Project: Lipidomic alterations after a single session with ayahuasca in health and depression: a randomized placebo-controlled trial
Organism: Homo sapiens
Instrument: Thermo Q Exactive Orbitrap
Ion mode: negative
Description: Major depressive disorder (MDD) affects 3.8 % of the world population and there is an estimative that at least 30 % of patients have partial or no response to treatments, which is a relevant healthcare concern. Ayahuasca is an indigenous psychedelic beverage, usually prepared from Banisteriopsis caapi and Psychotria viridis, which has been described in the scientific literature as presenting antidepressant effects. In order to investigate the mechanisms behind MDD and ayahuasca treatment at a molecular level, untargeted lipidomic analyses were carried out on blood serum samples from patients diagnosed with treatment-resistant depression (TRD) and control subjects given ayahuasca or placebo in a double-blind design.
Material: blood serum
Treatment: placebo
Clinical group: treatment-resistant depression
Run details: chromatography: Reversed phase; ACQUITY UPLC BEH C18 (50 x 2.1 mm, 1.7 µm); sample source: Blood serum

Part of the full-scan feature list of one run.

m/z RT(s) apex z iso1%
348.9027 9 7.8e5 - -
133.0142 10 8.2e5 - -
147.0299 10 5.3e5 - -
412.8740 21 7.6e5 - -
424.8563 21 5.5e5 1 28
315.9275 27 7.2e5 - -
313.9311 28 6.4e6 - -
235.9536 28 2.8e6 - -
391.9084 29 2.4e6 - -
469.8855 29 6.2e5 - -
392.9070 29 5.8e5 - -
373.8977 29 5.5e5 - -
314.9293 31 1.1e6 - -
374.8947 31 7.0e5 1 29
355.9779 34 5.5e5 - -
468.2818 36 1.5e6 1 26
380.0327 36 7.0e5 1 26
142.0202 40 1.2e6 - -
167.9318 41 1.6e6 - -
146.9660 42 9.3e6 - -
364.8891 43 2.6e6 - -
366.8860 43 1.1e6 - -
211.9312 44 1.1e6 - -
212.9285 44 6.8e5 - -
210.9316 45 1.1e7 - -
126.9050 45 3.3e6 - -
146.9598 45 3.0e6 - -
230.0128 45 2.1e6 - -
373.1868 45 1.8e6 1 21
353.0136 45 1.6e6 1 24
212.0022 45 1.3e6 - -
203.0020 45 9.2e5 - -
279.9179 45 5.9e8 1 2
187.0070 45 4.9e7 1 8
139.0070 45 3.9e7 1 3
240.9788 45 1.9e7 1 9
582.8250 45 1.8e7 1 7
605.9013 45 2.2e6 - -
172.9913 45 2.1e6 - -
577.8697 45 2.0e6 - -
441.2629 45 1.7e6 1 30
154.9187 45 1.4e6 - -
677.9587 45 1.1e6 1 14
188.9864 45 1.1e6 - -
283.9094 45 1.0e6 - -
216.9094 45 9.7e5 - -
130.9572 45 6.7e5 - -
698.9586 45 6.5e5 - -
307.0829 45 6.0e5 - -
326.0883 45 5.9e5 - -
312.9720 45 5.7e5 - -
283.9179 45 5.7e5 - -
156.9156 45 5.3e5 - -
167.0209 46 1.3e7 1 5
165.0192 46 1.3e6 - -
145.0505 46 1.0e6 - -
129.0194 46 9.8e5 - -
234.8595 46 6.7e5 - -
134.8947 46 6.6e5 - -
176.9007 46 6.3e5 - -
208.9346 47 2.8e7 - -
209.9342 47 2.4e6 - -
116.9725 47 1.5e6 - -
178.9632 47 9.0e5 - -
128.0353 47 8.3e5 - -
118.9695 47 6.1e5 - -
286.9119 48 1.1e7 - -
288.9089 48 5.5e6 - -
364.8891 48 2.8e6 1 22
287.9117 48 1.4e6 - -
200.9452 48 1.1e6 - -
346.8787 48 1.1e6 - -
235.9536 48 1.1e6 - -
268.9017 48 1.1e6 - -
391.9081 48 8.0e5 - -
289.9081 48 7.3e5 - -
223.9848 48 1.1e6 - -
271.9847 48 5.6e5 - -
185.0819 48 5.3e5 - -
142.0202 49 2.5e6 - -
119.9470 49 1.4e6 - -
245.1394 50 1.4e6 1 13
186.1136 50 1.1e6 1 9
127.0013 51 2.1e6 - -
531.3288 51 1.4e6 1 30
177.0921 54 1.4e6 1 13
174.0020 54 8.1e5 - -
171.0275 54 7.8e5 - -
473.2754 54 7.2e5 1 30
242.1762 54 5.3e5 - -
142.0202 54 3.1e6 - -
127.0013 54 2.1e6 - -
305.0234 54 1.8e6 1 11
387.0263 54 6.7e5 1 11
293.1760 55 4.0e6 1 16
239.1289 55 7.3e5 - -
269.0881 56 6.8e5 1 8
215.0328 57 1.4e7 1 6
179.0561 57 4.6e6 1 6
242.0518 57 3.4e6 1 6
265.1480 57 1.3e6 1 12
239.0773 57 7.0e5 1 9
119.0350 57 5.7e5 - -
161.0455 58 1.1e6 1 6
113.0245 58 5.3e5 - -
143.1077 59 1.9e6 1 11
314.9281 59 1.1e6 - -
277.1809 59 7.1e5 1 18
297.1529 60 1.1e6 1 19
150.0560 60 5.9e5 - -
374.8946 61 6.9e5 - -
127.0013 62 1.7e6 - -
151.0400 62 8.4e5 1 10
435.2025 62 8.0e6 1 22
411.1580 62 1.6e6 1 21
438.1770 62 1.3e6 1 24
333.1112 62 6.8e5 1 18
297.1344 63 1.7e6 1 17
180.0666 63 8.2e5 - -
357.1556 63 6.9e5 1 17
142.0202 65 2.8e6 - -
311.1687 65 3.3e6 1 19
477.2130 65 2.2e6 1 27
127.0013 67 1.7e6 - -
203.0827 67 1.1e6 1 13
164.0717 68 1.3e6 1 9
142.0202 69 2.5e6 - -
130.0873 69 2.4e6 1 6
116.0718 69 7.0e5 - -
150.0019 69 6.9e5 - -
130.0874 71 1.8e6 - -
345.2031 71 1.3e6 - -
219.1058 73 1.2e6 1 6
325.1843 74 3.2e6 1 21
179.0714 74 3.2e6 1 11
145.0619 74 6.1e5 - -
445.1869 75 2.4e6 1 29
127.0013 82 1.6e6 - -
339.1998 83 1.8e6 1 20
156.9908 84 4.4e6 1 5
473.2181 84 4.0e6 1 28
199.1704 86 2.1e6 1 13
573.3394 91 3.4e6 1 32
448.1744 93 3.5e6 1 24
421.1554 93 2.0e6 1 17
445.1998 94 2.5e6 1 21
233.1034 95 1.1e6 - -
225.1861 96 6.6e5 1 20
142.0202 100 2.1e6 - -
250.1449 103 8.9e5 1 12
130.9922 103 8.1e5 - -
125.0432 103 7.4e5 - -
310.9021 106 1.4e6 - -
292.8916 108 1.3e6 - -
468.2817 108 8.4e5 - -
313.9310 109 1.4e6 - -
169.9288 110 9.5e5 - -
167.9317 111 3.0e6 - -
127.0014 111 1.9e6 - -
141.0169 114 1.8e8 1 4
305.0230 114 2.0e7 1 9
223.0199 114 1.8e7 1 6
387.0262 114 1.1e7 1 11
127.0013 114 5.8e6 1 4
469.0291 114 3.9e6 1 12
551.0323 114 1.7e6 1 17
291.0075 114 1.4e6 1 9
373.0103 114 1.1e6 1 9
440.9491 114 7.6e5 1 17
116.9725 114 7.5e5 - -
276.9429 114 6.7e5 - -
633.0355 114 6.1e5 1 23
345.0154 114 6.0e5 - -
320.9970 114 5.9e5 - -
455.0136 114 5.4e5 - -
254.9611 115 2.4e6 - -
358.9460 115 1.1e6 1 13
336.9641 115 9.2e5 - -
143.9913 115 8.8e5 - -
418.9670 115 8.6e5 1 12
396.9307 115 8.2e5 1 18
209.0043 115 7.4e5 - -
381.0093 115 6.3e5 1 15
418.9129 115 6.0e5 1 19
119.9470 119 1.2e6 - -
146.9660 120 2.0e7 - -
143.1077 120 1.3e6 - -
233.1546 120 2.6e6 1 15
169.9288 120 1.0e6 - -
801.4762 125 7.5e5 1 46
142.0202 126 2.0e6 - -
127.0013 126 1.5e6 - -
277.2173 126 4.5e6 1 18
142.0202 130 1.9e6 - -
143.1077 130 1.3e6 - -
227.2017 131 9.0e6 1 14
327.2330 135 2.0e6 1 25
253.2173 149 9.1e6 1 17
142.0202 154 2.0e6 - -
119.9470 154 9.7e5 - -
